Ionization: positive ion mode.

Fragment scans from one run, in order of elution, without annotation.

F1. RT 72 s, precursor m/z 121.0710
63.0220 5
65.0422 38
77.0425 100
79.0640 9
80.0571 6
81.0623 4
81.0766 4
82.0734 4
91.0602 40
92.0559 19
93.0518 4
93.0627 19
94.0609 4
95.0692 5
95.0873 4
101.0387 4
102.0572 3
103.0570 7
108.0719 14
118.0596 4
118.0694 7

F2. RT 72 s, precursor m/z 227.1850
70.0675 8
72.0482 26
86.1011 100
87.1052 7
91.0598 13
95.0664 6
96.0924 6
98.1009 37
102.0439 7
104.0612 6
105.0758 11
113.0419 10
113.0768 7
114.0972 30
115.0606 17
125.0742 21
128.0689 21
129.0739 25
130.0722 8
140.0542 5
141.0753 13
143.0776 6
154.0679 6
154.1651 31
155.0638 6
156.0906 8
169.1064 6
182.1604 7

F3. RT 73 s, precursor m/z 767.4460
115.0919 6
136.0810 23
139.1287 2
140.1121 41
141.1132 4
167.1250 4
185.1352 100
186.1385 6
198.1280 3
202.0958 3
207.1922 2
226.1263 16
227.1075 2
233.1360 3
246.1313 3
247.1160 7
249.1678 3
254.2553 2
274.1271 2
296.1694 9
297.1651 3
344.1726 2
544.3066 2
550.3981 5
564.4179 2
606.3073 2
731.4748 2
732.4760 2

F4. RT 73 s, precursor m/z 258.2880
70.0697 18
77.0421 29
85.1058 5
86.0998 10
91.0590 56
93.0745 8
98.0645 15
103.0572 64
105.0739 10
107.0547 100
108.0566 10
117.0606 5
119.0527 27
120.0850 97
128.0645 7
129.0686 10
130.0715 20
136.0818 22
143.0930 10
144.0528 7
144.0886 7
153.0718 6
154.0740 8
155.0834 6
157.0815 5
216.0963 7
241.1069 6
242.0967 6

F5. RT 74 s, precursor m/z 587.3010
91.0618 9
93.0754 4
95.0548 3
119.0898 3
120.0865 5
140.1140 3
169.0543 3
196.0873 3
203.0608 25
218.1172 4
241.0899 3
243.1065 4
246.1204 3
259.1041 21
260.1044 4
278.1109 3
297.1922 4
311.1190 3
313.1906 12
363.2025 6
391.2362 6
407.2324 81
408.2323 14
409.2480 35
410.2465 10
421.1621 6
569.2763 5
587.2989 100

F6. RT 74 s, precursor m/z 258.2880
58.0686 24
70.0697 10
77.0434 15
86.0997 9
91.0596 60
94.0702 8
98.0640 20
103.0572 13
105.0758 25
107.0530 100
111.0579 16
113.0773 12
117.0776 8
119.0531 14
120.0858 51
128.0531 10
130.0677 11
136.0818 28
137.0755 11
146.0662 10
153.0835 10
154.0770 13
158.1058 9
170.1104 11
173.0935 10
203.0917 10
240.2757 18
242.1479 8

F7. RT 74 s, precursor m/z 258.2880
58.0681 7
70.0709 24
79.0584 13
91.0580 71
98.0486 8
98.0651 17
103.0597 20
105.0762 17
107.0531 100
111.0594 26
112.0323 8
117.0751 6
119.0537 20
120.0829 50
129.0742 14
136.0826 19
140.0717 8
144.0450 10
147.0844 8
148.0505 6
154.0790 21
155.0873 14
178.0907 6
180.0896 7
215.1425 10
216.0970 9
240.2678 8
240.2802 16

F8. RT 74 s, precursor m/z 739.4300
70.0692 34
84.0484 31
86.1011 22
91.0576 11
101.0753 11
102.0599 44
115.0911 100
135.0487 8
136.0809 90
137.0845 9
141.1070 9
145.1069 8
182.1216 20
198.1324 14
202.0942 8
203.1059 13
226.1265 75
227.1289 10
246.1315 10
247.1156 22
249.1680 26
268.2764 15
326.1582 8
344.1734 11
389.1906 9
523.2725 11
620.3260 9
675.4558 11

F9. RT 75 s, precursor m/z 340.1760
77.0416 2
87.0319 3
97.0808 6
107.0535 28
108.0577 3
109.0797 3
133.0363 7
135.0609 3
136.0684 43
137.0757 10
146.0665 2
149.0668 2
149.1092 3
150.1112 3
162.0732 3
162.1084 3
177.0961 3
178.1366 2
187.0916 2
190.1042 7
197.1161 2
206.1352 5
211.1512 26
218.0998 4
219.1068 9
233.1243 3
234.1322 100
235.1348 12

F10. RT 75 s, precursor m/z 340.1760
77.0438 3
81.0736 3
90.0614 2
97.0807 12
107.0539 24
109.0810 3
133.0376 5
135.0617 3
136.0677 39
137.0747 9
149.1118 3
150.1100 3
153.0745 3
162.0684 3
162.1081 5
178.1018 3
181.1067 3
187.0900 3
190.1065 4
191.1130 3
206.1339 3
211.1527 24
212.1540 3
218.0984 5
219.1044 13
233.1248 5
234.1325 100
235.1339 12

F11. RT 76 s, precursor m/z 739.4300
70.0685 35
84.0479 35
86.1011 24
91.0581 13
101.0758 9
102.0594 32
115.0905 100
119.0548 7
129.0723 7
136.0810 92
136.1207 8
137.0838 7
141.1073 14
182.1236 13
198.1297 10
203.1103 12
226.1275 55
231.1068 10
246.1337 9
247.1180 18
249.1677 22
264.1426 7
268.2738 16
302.1440 7
389.1893 7
398.3011 6
620.3287 8
675.4506 10

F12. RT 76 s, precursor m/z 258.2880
70.0708 12
91.0594 100
98.0645 25
103.0578 21
105.0741 17
107.0543 88
113.0379 11
113.0744 33
116.0538 15
119.0538 12
120.0869 37
128.0662 46
130.0721 18
136.0810 50
141.0762 12
143.0920 11
145.0612 15
153.0758 23
154.0685 11
154.0811 15
156.0859 11
157.0930 14
169.0754 13
178.0827 10
202.0844 15
203.0958 23
215.1252 17
240.2851 27

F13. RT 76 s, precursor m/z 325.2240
70.0671 3
81.0753 3
88.0792 3
95.0666 2
95.0902 2
97.0803 77
98.0819 3
105.0741 3
107.0903 3
109.0799 11
110.0898 5
111.0950 2
123.0985 9
131.0841 2
154.0813 3
165.1443 9
167.0590 2
209.8839 4
211.1520 100
212.1550 13
227.8914 3
237.1667 6
244.9740 3
250.2648 4
268.2743 28
269.2763 3
279.2177 7
325.2234 75

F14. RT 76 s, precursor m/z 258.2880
58.0683 20
86.0664 17
91.0594 95
92.0621 14
98.0683 20
103.0589 33
104.0646 13
107.0542 100
114.1217 11
115.0605 17
119.0520 13
120.0861 48
122.0582 21
128.0640 23
136.0796 54
137.0755 14
144.0495 25
144.0953 13
146.0686 12
153.0780 11
154.0776 17
155.0860 25
181.1022 12
190.0805 12
203.0880 21
217.0917 14
227.1502 16
240.2789 19

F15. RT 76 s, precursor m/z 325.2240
70.0693 4
81.0745 2
88.0798 4
91.0581 3
95.0662 2
95.0906 3
96.0841 2
97.0800 72
97.1037 2
98.0825 5
100.0795 2
109.0814 13
110.0884 6
123.0978 7
150.1205 2
153.0729 3
154.0752 2
165.1463 6
198.2281 3
209.8810 6
211.1516 100
212.1538 9
223.1515 2
237.1660 7
250.2594 5
268.2720 43
279.2146 6
325.2222 80

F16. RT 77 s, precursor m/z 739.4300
70.0688 23
84.0479 29
86.0997 17
91.0579 11
101.0756 7
102.0588 26
115.0916 84
135.0514 8
136.0804 100
137.0837 8
141.1076 8
145.1071 7
168.0757 7
181.1031 10
182.1234 14
198.1312 15
226.1261 53
227.1268 7
231.1089 10
247.1171 8
249.1682 24
268.2688 17
389.1918 10
398.3008 7
412.2362 7
523.2644 9
620.3150 9
675.4568 10

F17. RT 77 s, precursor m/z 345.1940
77.0429 9
79.0586 19
91.0589 16
97.0804 100
98.0822 8
103.0592 60
105.0737 8
107.0542 22
115.0584 10
117.0764 8
129.0759 12
131.0535 8
141.0764 14
151.1283 8
153.0731 14
154.0811 8
155.0933 17
165.0749 12
167.0909 15
169.1068 8
178.0838 9
179.0909 12
181.1104 10
193.1100 10
197.1357 59
207.1220 8
245.1362 46
345.1912 61

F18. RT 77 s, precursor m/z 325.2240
70.0695 2
79.0596 3
88.0794 5
91.0579 2
93.0749 2
95.0893 3
96.0869 2
97.0802 82
98.0831 5
100.0800 2
109.0816 11
109.1021 3
110.0882 6
123.0960 6
154.0793 4
155.0901 2
165.1444 8
198.2291 2
209.8819 5
211.1518 100
212.1547 10
237.1695 7
240.2746 3
250.2609 5
268.2719 46
269.2724 2
279.2118 5
325.2230 79

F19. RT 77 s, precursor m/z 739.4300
70.0692 30
84.0481 42
86.1010 16
91.0579 16
102.0588 41
115.0915 76
119.0550 15
135.0509 15
136.0808 100
141.1077 11
147.0836 11
169.1098 10
182.1239 22
198.1269 11
202.0935 16
203.1109 11
208.1164 10
225.1325 15
226.1264 70
231.1031 17
246.1364 10
247.1144 19
249.1703 22
268.2687 10
302.1384 10
344.1750 10
389.1940 13
675.4514 13

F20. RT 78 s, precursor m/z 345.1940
77.0429 14
79.0590 17
91.0587 16
97.0805 100
103.0579 63
107.0540 28
109.0808 9
117.0754 9
128.0656 12
129.0739 25
131.0549 12
141.0764 24
143.0902 10
153.0736 20
154.0828 11
155.0902 18
165.0756 22
166.0827 10
167.0925 31
179.0908 12
181.1095 12
193.1096 10
197.1354 65
198.1388 10
207.1228 10
245.1365 46
246.1410 10
345.1924 66

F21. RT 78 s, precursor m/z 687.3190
169.0555 2
217.1303 2
241.0854 2
243.0541 1
243.1069 3
259.0984 1
285.0674 2
301.0622 10
303.0784 100
304.0825 9
305.0844 2
363.2065 2
389.2226 3
391.2343 4
407.2309 46
408.2354 9
409.2443 16
410.2479 3
425.2414 2
521.1793 6
522.1834 2
651.2965 2
669.3061 21
670.3108 8
687.3167 28

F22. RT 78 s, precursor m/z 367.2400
77.0423 20
79.0587 29
91.0586 100
93.0733 16
103.0594 16
105.0746 82
115.0589 29
117.0740 50
128.0676 46
129.0747 73
131.0904 52
141.0754 49
142.0814 26
143.0905 41
145.1079 29
153.0762 24
154.0840 21
155.0912 63
157.1069 20
165.0766 40
166.0833 22
167.0911 48
168.0986 24
169.1065 29
179.0909 27
181.1070 42
183.1226 17
195.1239 19

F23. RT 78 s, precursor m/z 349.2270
91.0589 64
105.0736 33
115.0587 41
117.0738 36
128.0666 70
129.0750 100
131.0901 24
141.0750 81
142.0824 30
143.0906 47
152.0679 21
153.0757 50
154.0835 44
155.0904 76
165.0766 62
166.0826 39
167.0917 89
168.0974 33
169.1064 34
178.0842 36
179.0912 50
180.0995 22
181.1078 65
183.1235 29
193.1065 39
195.1227 30
207.1234 22
209.1408 28

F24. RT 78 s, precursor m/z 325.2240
70.0695 7
73.0324 2
79.0592 2
88.0786 3
91.0572 3
97.0806 71
98.0776 5
105.0757 5
107.0484 3
109.0814 11
110.0879 3
119.0906 3
123.0971 10
136.0713 3
153.0697 2
154.0855 4
165.1439 8
167.0893 2
198.2285 3
205.1018 3
209.8832 6
211.1524 100
212.1527 12
237.1686 5
250.2611 7
268.2735 21
279.2157 4
325.2236 69

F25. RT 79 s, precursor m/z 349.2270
91.0587 70
105.0742 49
115.0590 43
117.0756 46
128.0667 63
129.0748 100
131.0895 25
141.0749 91
142.0816 33
143.0910 39
153.0747 49
154.0826 46
155.0910 87
156.0990 21
157.1045 24
165.0764 61
166.0810 48
167.0911 95
168.0989 27
169.1060 39
178.0865 31
179.0917 40
180.0996 26
181.1079 74
183.1231 34
193.1084 23
195.1234 34
209.1402 26

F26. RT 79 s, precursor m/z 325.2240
70.0695 5
79.0578 4
81.0748 6
82.0676 2
88.0792 4
91.0569 6
93.0750 3
95.0910 6
97.0803 63
98.0811 7
105.0741 3
109.0790 15
110.0880 9
123.0957 5
128.0673 2
143.0901 2
153.0723 2
165.1437 9
193.1154 2
195.1214 3
209.8795 2
211.1514 100
212.1534 15
223.1479 3
237.1661 3
268.2714 24
279.2123 5
325.2208 72

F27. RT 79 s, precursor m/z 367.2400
77.0439 17
79.0594 23
91.0585 100
93.0746 24
103.0594 19
105.0747 72
115.0588 29
117.0745 44
128.0668 40
129.0748 65
131.0895 36
141.0754 42
142.0824 18
143.0907 38
145.1060 24
153.0741 34
154.0836 21
155.0903 48
156.0971 17
157.1066 22
165.0765 28
166.0827 24
167.0915 41
168.0985 20
169.1060 34
179.0925 29
181.1073 31
183.1235 16

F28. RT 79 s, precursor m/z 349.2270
91.0584 67
105.0747 50
115.0583 47
117.0728 45
128.0673 69
129.0748 94
131.0902 31
141.0758 99
142.0820 26
143.0905 53
153.0776 53
154.0833 37
155.0909 91
165.0771 68
166.0842 44
167.0903 100
168.0984 37
169.1071 54
178.0842 28
179.0905 47
180.1003 23
181.1069 70
183.1228 24
192.0997 20
193.1075 46
195.1220 34
207.1244 26
209.1399 35

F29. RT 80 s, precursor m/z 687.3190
91.0591 1
141.0202 4
185.0500 5
203.0599 2
217.1248 1
241.0890 3
243.0540 1
243.1052 2
285.0636 1
301.0641 8
303.0784 100
304.0815 7
363.2034 2
389.2195 4
391.2383 3
392.2489 1
407.2312 57
408.2351 11
409.2483 12
410.2483 3
425.2408 2
521.1819 6
569.2886 3
651.2952 2
669.3063 19
670.3122 7
687.3181 26

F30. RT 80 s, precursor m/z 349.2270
91.0595 65
105.0732 31
115.0600 48
117.0744 40
128.0677 73
129.0747 99
131.0916 28
141.0747 99
142.0813 39
143.0910 37
153.0752 70
154.0807 38
155.0908 95
156.0982 23
165.0780 46
166.0820 58
167.0906 100
168.0988 36
169.1072 38
178.0837 23
179.0928 60
181.1079 65
183.1249 30
193.1085 27
195.1227 39
205.1076 26
207.1229 33
209.1397 25
